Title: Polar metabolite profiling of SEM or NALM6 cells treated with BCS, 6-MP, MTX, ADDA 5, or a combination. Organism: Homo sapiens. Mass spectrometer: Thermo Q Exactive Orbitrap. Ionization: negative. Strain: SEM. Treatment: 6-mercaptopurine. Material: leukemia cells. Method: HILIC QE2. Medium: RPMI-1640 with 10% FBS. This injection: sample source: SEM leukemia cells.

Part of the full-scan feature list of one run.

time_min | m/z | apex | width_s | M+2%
10.91 | 121.042 | 2.5e5 | 16 | -
10.91 | 553.080 | 1.7e5 | 15 | -
10.93 | 350.073 | 3.7e5 | 18 | -
10.93 | 192.052 | 1.6e6 | 12 | -
10.93 | 365.037 | 4.2e5 | 15 | -
10.93 | 356.063 | 3.0e5 | 12 | -
10.93 | 151.053 | 2.7e5 | 16 | -
10.93 | 105.016 | 1.7e5 | 10 | -
10.96 | 465.089 | 1.6e6 | 13 | 5
10.96 | 115.078 | 2.0e5 | 47 | -
10.96 | 134.047 | 2.0e5 | 12 | -
10.96 | 206.031 | 1.7e5 | 27 | -
10.98 | 170.995 | 8.7e5 | 12 | -
10.98 | 174.014 | 2.4e5 | 18 | -
10.98 | 218.031 | 2.2e5 | 10 | -
10.98 | 289.033 | 2.0e5 | 16 | -
10.98 | 257.042 | 1.8e5 | 13 | -
11.01 | 266.088 | 8.3e5 | 12 | -
11.01 | 338.073 | 5.3e5 | 19 | -
11.01 | 146.011 | 2.3e5 | 10 | -
11.01 | 306.083 | 2.1e5 | 15 | -
11.01 | 321.027 | 1.7e5 | 23 | -
11.03 | 389.017 | 3.7e5 | 8 | -
11.03 | 452.050 | 1.8e5 | 13 | -
11.03 | 96.970 | 1.0e6 | 65 | -
11.03 | 78.959 | 2.7e5 | 18 | -
11.03 | 201.053 | 2.2e5 | 18 | -
11.06 | 366.087 | 3.2e5 | 13 | -
11.06 | 118.016 | 2.9e5 | 16 | -
11.06 | 273.025 | 2.6e5 | 17 | -
11.06 | 237.026 | 2.4e5 | 16 | -
11.08 | 459.001 | 3.3e5 | 9 | -
11.08 | 86.025 | 2.9e5 | 29 | -
11.08 | 199.171 | 2.1e5 | 52 | -
11.08 | 197.010 | 2.1e5 | 16 | -
11.10 | 365.084 | 2.3e6 | 15 | -
11.11 | 228.997 | 7.2e5 | 49 | -
11.11 | 573.107 | 1.7e5 | 13 | -
11.13 | 135.072 | 1.5e6 | 7 | -
11.13 | 332.063 | 8.1e5 | 19 | -
11.13 | 208.047 | 4.4e5 | 12 | -
11.13 | 207.025 | 3.5e5 | 13 | -
11.13 | 545.969 | 2.6e5 | 21 | -
11.13 | 207.094 | 1.9e5 | 6 | -
11.13 | 105.758 | 1.9e5 | 25 | -
11.13 | 228.984 | 1.8e5 | 11 | -
11.15 | 437.019 | 1.8e6 | 30 | -
11.15 | 117.021 | 1.7e6 | 21 | -
11.15 | 89.024 | 1.5e6 | 29 | -
11.15 | 88.988 | 1.3e6 | 10 | -
11.15 | 647.006 | 1.0e6 | 11 | 8
11.15 | 263.976 | 8.9e5 | 15 | -
11.15 | 282.020 | 5.9e5 | 12 | -
11.15 | 71.014 | 4.5e5 | 10 | -
11.15 | 331.495 | 1.9e5 | 7 | -
11.15 | 380.036 | 1.8e5 | 21 | -
11.18 | 735.982 | 2.1e6 | 15 | 19
11.18 | 438.983 | 1.5e6 | 13 | -
11.18 | 134.049 | 1.1e6 | 16 | -
11.18 | 279.053 | 1.1e6 | 25 | 22
11.18 | 307.048 | 1.0e6 | 21 | -
11.18 | 534.970 | 6.9e5 | 15 | -
11.18 | 264.474 | 5.7e5 | 13 | -
11.18 | 78.959 | 5.3e5 | 13 | -
11.18 | 378.037 | 3.9e5 | 28 | -
11.18 | 307.067 | 2.7e5 | 11 | -
11.18 | 458.040 | 2.7e5 | 19 | -
11.18 | 587.980 | 2.0e5 | 13 | -
11.18 | 367.988 | 1.9e5 | 12 | -
11.20 | 415.037 | 1.8e6 | 19 | -
11.20 | 426.021 | 1.8e6 | 15 | -
11.20 | 363.068 | 9.3e5 | 29 | -
11.20 | 392.904 | 7.2e5 | 16 | -
11.20 | 306.052 | 3.1e5 | 18 | -
11.20 | 303.036 | 2.7e5 | 21 | -
11.20 | 156.014 | 2.2e5 | 498 | -
11.20 | 158.926 | 1.7e5 | 12 | -
11.22 | 422.993 | 5.3e5 | 25 | -
11.23 | 135.036 | 1.8e6 | 24 | -
11.23 | 351.038 | 1.5e6 | 41 | -
11.23 | 135.038 | 9.2e5 | 21 | -
11.23 | 157.013 | 6.3e5 | 44 | -
11.23 | 367.487 | 4.3e5 | 12 | -
11.23 | 278.057 | 2.8e5 | 16 | -
11.23 | 423.061 | 2.3e5 | 19 | -
11.23 | 423.256 | 2.2e5 | 9 | -
11.23 | 207.096 | 1.8e5 | 6 | -
11.23 | 346.056 | 1.8e5 | 21 | -
11.25 | 88.988 | 1.1e6 | 21 | -
11.25 | 402.996 | 8.0e5 | 14 | -
11.25 | 304.982 | 4.4e5 | 52 | -
11.25 | 350.042 | 4.4e5 | 42 | -
11.27 | 352.041 | 2.0e5 | 41 | -
11.28 | 135.026 | 1.6e6 | 13 | -
11.28 | 379.033 | 1.3e6 | 26 | -
11.28 | 135.041 | 3.1e5 | 6 | -
11.28 | 207.007 | 1.9e5 | 6 | -
11.30 | 380.064 | 1.7e5 | 19 | -
11.30 | 266.052 | 3.1e5 | 12 | -
11.30 | 334.042 | 3.1e5 | 13 | -
